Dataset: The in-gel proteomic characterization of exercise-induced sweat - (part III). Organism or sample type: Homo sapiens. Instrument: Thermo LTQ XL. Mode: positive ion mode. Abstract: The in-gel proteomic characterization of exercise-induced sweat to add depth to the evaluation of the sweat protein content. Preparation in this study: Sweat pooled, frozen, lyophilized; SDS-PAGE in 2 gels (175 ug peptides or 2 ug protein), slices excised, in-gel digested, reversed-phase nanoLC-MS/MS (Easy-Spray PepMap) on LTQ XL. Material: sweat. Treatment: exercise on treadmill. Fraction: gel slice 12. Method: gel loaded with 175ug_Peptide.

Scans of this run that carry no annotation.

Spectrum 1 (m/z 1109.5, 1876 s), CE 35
1092.5 100
994.5 97
1091.7 65
794.4 61
537.3 57
723.4 47
1090.8 35
720.4 26
963.1 25
573.2 21
946.5 20
520.3 17
923.4 16
577.2 15

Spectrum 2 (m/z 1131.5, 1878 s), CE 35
1003.5 100
1113.6 41
1016.6 40
1114.5 30
888.5 23
816.4 21
688.4 18
1112.6 17
985.5 14
1095.7 11
986.4 8
998.5 6
874.0 5
856.4 5

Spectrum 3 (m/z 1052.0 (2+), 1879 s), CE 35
743.4 100
1033.3 38
744.5 35
1342.5 31
1359.6 28
993.6 21
1276.5 21
1360.6 21
1016.0 20
937.1 17
1034.2 17
1006.2 14
1035.2 14
992.9 14

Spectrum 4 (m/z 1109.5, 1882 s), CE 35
1092.4 100
994.5 78
794.4 64
1091.4 63
537.4 43
963.4 35
723.4 33
1090.5 26
946.3 23
923.6 18
720.2 15
577.2 14
777.3 13
648.4 13

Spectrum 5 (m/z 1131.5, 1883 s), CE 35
1003.5 100
1113.6 43
1016.5 33
1114.6 27
985.5 21
688.3 15
888.4 15
1112.9 14
816.5 11
1112.3 11
986.5 10
1096.7 7
1104.6 5
856.3 5

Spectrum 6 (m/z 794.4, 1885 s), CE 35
775.9 100
776.8 47
680.0 33
758.0 19
747.8 19
537.4 18
648.0 18
775.1 16
774.1 12
630.5 12
700.0 11
750.0 10
390.2 10
658.0 9

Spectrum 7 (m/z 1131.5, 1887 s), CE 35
1003.6 100
1113.3 64
1016.5 61
1114.4 35
888.4 28
816.6 23
1112.2 19
1002.9 17
688.5 15
986.3 14
985.4 13
1094.1 11
963.0 9
856.8 9

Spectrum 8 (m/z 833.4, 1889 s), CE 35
814.9 100
815.8 59
718.8 47
796.6 41
593.4 35
797.5 22
787.1 22
812.8 22
814.1 20
697.0 18
788.5 18
804.5 18
803.5 18
719.8 14

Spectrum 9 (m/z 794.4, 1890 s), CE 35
776.1 100
679.8 33
776.9 31
758.4 29
775.3 27
537.3 25
747.9 22
648.4 19
734.8 19
658.0 16
777.5 15
757.5 15
680.9 14
389.9 12

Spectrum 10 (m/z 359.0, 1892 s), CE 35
341.0 100
340.3 25
358.9 13
342.1 10
323.1 7
338.9 7
314.4 6
330.3 6
329.3 6
315.2 5
331.3 5
318.1 5
265.0 4
327.0 4

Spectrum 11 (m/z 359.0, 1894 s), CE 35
341.0 100
340.3 20
342.0 12
315.1 7
331.1 6
318.1 6
330.3 5
264.9 5
317.5 4
327.1 4
323.1 4
269.0 4
359.1 4
270.0 4

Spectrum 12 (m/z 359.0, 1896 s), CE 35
341.0 100
340.3 24
339.1 9
359.0 8
326.9 6
315.0 6
264.9 5
342.2 5
270.0 4
323.3 4
318.0 4
269.1 4
331.3 3
314.2 3

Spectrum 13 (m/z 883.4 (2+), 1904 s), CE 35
864.6 100
865.5 92
768.7 33
836.5 30
847.4 25
856.4 23
637.4 21
766.6 20
852.5 20
747.1 19
823.0 18
839.7 18
757.3 18
765.5 17

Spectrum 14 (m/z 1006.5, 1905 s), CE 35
820.6 100
838.4 59
656.3 55
988.2 31
670.3 29
856.4 27
725.5 18
688.4 15
989.5 14
389.4 13
557.2 12
674.4 12
874.5 11
488.4 11

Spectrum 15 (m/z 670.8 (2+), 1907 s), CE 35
653.0 100
652.1 91
634.1 30
635.0 25
650.8 22
577.0 22
364.8 21
625.1 16
571.1 16
555.9 15
611.0 14
662.2 13
557.0 13
626.4 13

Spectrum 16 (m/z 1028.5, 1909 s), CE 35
1011.6 100
1010.3 7
868.6 5
896.6 5
939.4 4
914.5 4
998.7 2

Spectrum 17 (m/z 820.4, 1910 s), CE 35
670.3 100
801.8 70
802.7 60
705.9 39
688.4 37
488.2 35
783.8 34
803.5 32
571.1 26
389.2 26
575.3 25
800.7 15
460.3 14
790.0 11

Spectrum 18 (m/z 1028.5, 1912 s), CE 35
1011.5 100
1010.6 9
914.7 6
868.5 6
896.6 4
939.5 3
998.5 3

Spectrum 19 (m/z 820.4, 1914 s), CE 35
670.3 100
803.2 55
801.6 55
688.4 32
389.3 31
802.4 29
488.2 26
571.3 23
705.8 17
773.7 12
660.4 10
775.0 9
799.8 9
443.1 8

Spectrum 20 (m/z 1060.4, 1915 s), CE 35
1029.5 100
1042.5 77
1030.6 61
874.5 50
1041.7 37
1043.5 24
844.5 23
856.4 17
728.4 15
1012.5 14
1011.5 14
999.4 13
873.7 12
1023.9 11

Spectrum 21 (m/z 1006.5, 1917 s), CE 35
820.4 100
656.3 40
838.4 40
856.4 21
725.3 17
670.3 14
488.2 13
874.5 12
389.1 11
988.5 10
688.3 10
557.2 10
743.3 8
674.3 8

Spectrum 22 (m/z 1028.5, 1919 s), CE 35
1011.5 100
914.4 6
868.6 6
939.5 5
896.6 5
1010.0 4
981.6 3
998.5 3
913.5 2

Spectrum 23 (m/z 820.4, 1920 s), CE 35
670.4 100
801.8 88
688.2 42
802.7 42
803.4 38
705.8 29
389.3 27
784.0 21
575.3 19
488.2 19
799.8 15
571.2 12
773.8 10
765.7 10

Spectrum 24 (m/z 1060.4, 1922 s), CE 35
1042.6 100
1030.4 96
874.3 77
1029.3 73
1041.7 55
856.4 40
1024.6 27
1012.4 25
999.7 20
982.3 18
945.8 18
1014.6 16
844.3 15
1043.4 14

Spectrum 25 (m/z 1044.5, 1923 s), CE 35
1014.5 100
1026.4 54
1027.5 28
869.6 26
1025.3 12
1007.9 11
996.6 9
1008.6 8
966.5 6
998.1 6
983.7 5
730.6 5
995.7 5
988.4 4

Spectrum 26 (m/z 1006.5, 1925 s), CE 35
820.5 100
656.2 44
838.4 43
856.5 27
725.3 20
670.4 16
488.3 14
989.4 12
389.2 12
819.9 11
988.5 11
557.2 10
874.5 10
803.4 10

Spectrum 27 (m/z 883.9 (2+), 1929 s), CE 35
865.2 100
866.1 41
765.5 21
747.2 20
637.4 18
846.9 16
768.9 16
868.8 15
847.6 13
824.1 11
749.6 11
580.3 11
864.0 11
1266.6 10

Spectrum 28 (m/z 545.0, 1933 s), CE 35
527.0 100
356.0 96
384.0 28
526.1 22
451.0 12
431.0 12
534.9 9
508.5 9
525.0 9
509.2 7
184.0 6
503.7 6
472.9 5
500.6 5

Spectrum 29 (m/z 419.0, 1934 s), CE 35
401.1 100
400.3 46
324.8 12
375.0 10
398.9 10
378.0 10
383.2 7
373.0 6
374.3 6
403.2 6
355.1 6
330.1 5
402.4 5
418.8 5

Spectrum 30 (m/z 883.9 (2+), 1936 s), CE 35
865.2 100
866.0 41
768.9 24
838.0 23
866.9 18
637.3 18
747.8 17
769.8 17
847.8 16
836.9 16
864.1 15
846.9 14
765.4 14
766.4 14

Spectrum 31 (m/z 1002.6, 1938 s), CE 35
913.7 100
984.5 65
983.5 64
887.6 58
800.4 54
956.1 45
895.5 35
814.5 29
966.7 27
957.9 25
976.1 24
971.2 23
944.2 23
913.0 22

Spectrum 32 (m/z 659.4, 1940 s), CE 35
641.1 100
401.3 29
642.1 27
544.9 26
640.3 26
623.0 21
638.8 18
599.9 12
522.8 11
613.1 11
563.0 10
565.0 10
624.0 9
615.7 8

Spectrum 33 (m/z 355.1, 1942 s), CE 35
267.0 100
337.1 47
285.0 10
310.9 8
336.3 7
354.9 6
335.0 4
327.1 4
319.1 3
339.0 3
284.3 3
268.9 3
313.8 3
261.0 3

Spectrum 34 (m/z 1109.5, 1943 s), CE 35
1091.4 100
1092.5 66
994.4 59
723.5 31
794.6 26
1073.5 24
1081.6 23
1087.0 21
573.3 20
963.1 17
976.6 15
923.5 15
1062.3 15
484.1 14

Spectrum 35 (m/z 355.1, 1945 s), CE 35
267.0 100
337.0 43
284.9 11
336.2 11
311.0 6
354.8 6
338.2 5
308.9 4
314.0 4
260.9 3
310.1 3
284.2 3
326.3 3
339.1 3

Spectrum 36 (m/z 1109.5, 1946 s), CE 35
1092.4 100
994.5 80
1091.4 64
794.5 34
1090.5 24
1072.8 22
723.3 20
1073.4 19
1045.7 19
1079.6 18
1082.0 18
998.7 17
946.6 14
1067.0 14

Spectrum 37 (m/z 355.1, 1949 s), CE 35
267.1 100
337.0 42
336.2 16
285.0 12
338.1 7
354.7 7
310.9 5
308.7 4
339.2 3
326.5 3
314.0 3
260.8 3
327.2 3
335.1 3

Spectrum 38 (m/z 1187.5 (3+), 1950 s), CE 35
1515.5 100
1516.3 62
1010.8 29
1551.0 20
1141.5 19
1385.7 17
1168.4 14
1143.4 13
1165.3 12
1059.2 11
1305.3 11
1169.3 11
1151.4 11
1034.5 10

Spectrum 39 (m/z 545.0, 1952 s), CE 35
355.9 100
527.1 66
383.9 36
526.2 26
451.0 11
509.1 9
544.7 9
501.0 8
431.1 7
528.2 6
500.3 6
430.1 5
524.8 5
508.2 5

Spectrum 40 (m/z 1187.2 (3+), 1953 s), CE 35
1515.9 100
1169.3 95
1515.2 70
1010.8 65
1168.3 47
1151.0 42
1385.6 32
1143.4 25
1112.5 20
1378.6 20
1156.0 19
1034.5 17
1059.5 17
1444.1 16

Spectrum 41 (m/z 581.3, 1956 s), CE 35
563.0 100
564.0 41
521.3 36
425.4 20
544.9 20
537.2 17
562.2 14
561.1 12
487.1 12
466.9 10
303.2 10
551.2 9
424.6 9
546.2 9

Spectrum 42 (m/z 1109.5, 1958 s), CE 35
1090.6 100
994.5 100
1091.5 89
1092.5 87
794.4 33
1072.3 30
1087.4 29
1020.8 26
536.9 26
946.5 25
1051.3 24
1079.7 24
1054.4 23
995.8 22

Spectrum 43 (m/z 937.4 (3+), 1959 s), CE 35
919.2 100
925.2 68
903.8 46
823.1 41
921.3 39
920.0 37
898.2 34
926.0 33
871.0 30
889.1 28
901.1 27
918.3 27
770.0 23
1221.5 23

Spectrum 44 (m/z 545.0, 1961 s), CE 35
356.1 100
527.0 43
384.0 30
526.2 14
386.1 11
509.0 8
525.1 7
184.0 5
430.6 5
501.0 5
450.9 4
528.1 4
498.7 4
431.3 4

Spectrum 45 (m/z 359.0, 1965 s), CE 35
340.9 100
314.8 9
342.0 7
358.9 7
339.0 7
264.9 5
317.8 4
331.1 4
323.2 3
268.8 3
269.9 3
322.3 3
330.2 3
312.7 3

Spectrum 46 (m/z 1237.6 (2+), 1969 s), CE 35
1367.7 100
1567.8 49
1181.7 41
1089.5 23
1220.0 22
1107.6 18
1080.6 16
1219.2 15
692.6 14
1280.7 12
1107.0 12
993.6 10
1780.8 9
1764.6 8

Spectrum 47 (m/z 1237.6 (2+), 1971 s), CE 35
1367.7 100
1181.5 39
1368.7 36
1567.7 28
1107.5 24
1219.9 23
1089.7 22
1205.9 19
1080.7 17
692.4 15
1569.0 14
1090.5 13
1182.6 12
906.7 12

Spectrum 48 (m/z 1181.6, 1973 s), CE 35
1163.6 100
692.4 42
1137.7 38
1164.7 25
1145.5 23
993.5 18
877.5 18
859.3 16
912.4 12
841.5 12
605.6 12
1119.6 11
930.5 11
823.6 10

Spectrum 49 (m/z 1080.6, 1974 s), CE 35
1062.6 100
692.5 36
1062.0 36
1063.6 27
1044.3 22
740.4 21
776.5 17
829.2 13
1050.8 13
906.3 12
758.5 12
965.7 11
722.3 11
1035.2 10

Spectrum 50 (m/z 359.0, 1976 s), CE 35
341.0 100
340.3 33
315.0 10
359.0 9
342.1 7
318.0 7
323.0 6
265.0 5
339.0 5
270.2 5
331.1 5
314.3 4
269.2 3
313.2 3

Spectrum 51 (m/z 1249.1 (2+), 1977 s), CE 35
1216.9 100
1208.4 17
1230.7 14
1226.8 9
1207.5 9
1045.4 8
1046.2 8
1389.8 8
1233.5 5
1390.8 5
1199.4 5
1203.6 5
1095.0 5
1202.5 4

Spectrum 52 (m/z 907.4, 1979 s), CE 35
889.5 100
888.7 78
871.6 27
890.5 24
870.9 23
872.5 18
843.3 17
692.4 17
862.8 16
860.9 15
707.2 12
793.2 10
854.4 10
876.3 10

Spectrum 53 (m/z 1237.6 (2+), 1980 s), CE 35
1367.7 100
1567.8 51
1368.8 49
1181.6 45
1089.4 32
1107.5 30
692.4 25
1568.8 19
1080.5 19
1219.8 19
1466.7 16
907.5 12
1205.7 11
1182.6 11

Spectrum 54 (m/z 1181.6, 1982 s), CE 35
1163.6 100
877.4 21
1137.7 21
692.6 20
1164.6 20
1162.7 18
859.3 18
805.9 11
1146.1 11
1145.2 10
981.5 9
1115.5 9
541.1 9
823.4 9

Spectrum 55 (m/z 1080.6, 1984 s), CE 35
1062.5 100
1061.8 47
1044.2 33
692.4 32
1063.4 31
829.5 18
776.4 17
1053.3 17
1065.5 16
1041.7 15
1026.7 14
741.3 14
681.2 14
811.5 14

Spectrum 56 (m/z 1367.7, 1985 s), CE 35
1349.8 100
1349.0 41
1331.5 26
1027.5 24
1350.7 24
1345.4 23
1332.6 22
1080.1 22
605.4 21
1181.5 20
1286.7 20
1334.2 19
518.4 18
1295.0 17

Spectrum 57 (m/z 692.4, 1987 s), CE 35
673.7 100
674.7 81
656.0 28
648.1 19
578.0 19
646.0 18
305.2 16
598.9 14
597.9 13
672.1 11
546.2 10
518.4 9
632.7 9
556.1 9

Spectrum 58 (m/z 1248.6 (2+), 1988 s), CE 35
1216.9 100
1230.6 14
1207.3 14
1218.4 11
1208.1 11
1227.0 11
1231.6 10
1217.7 7
1197.9 7
1200.0 6
1590.1 6
1219.9 6
1203.7 6
1221.8 6

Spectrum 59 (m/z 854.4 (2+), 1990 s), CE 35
1132.6 100
958.5 66
697.4 64
1045.6 61
836.6 51
610.3 39
782.4 29
725.9 28
901.5 26
558.3 26
1279.7 20
844.5 17
993.5 16
1336.6 16

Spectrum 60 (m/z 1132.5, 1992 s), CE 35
1114.5 100
1102.6 36
1115.5 24
1096.5 22
1084.5 19
1097.6 13
958.6 9
1067.6 7
1066.6 5
1079.6 5
1072.6 4
941.6 3
901.5 3
835.3 3
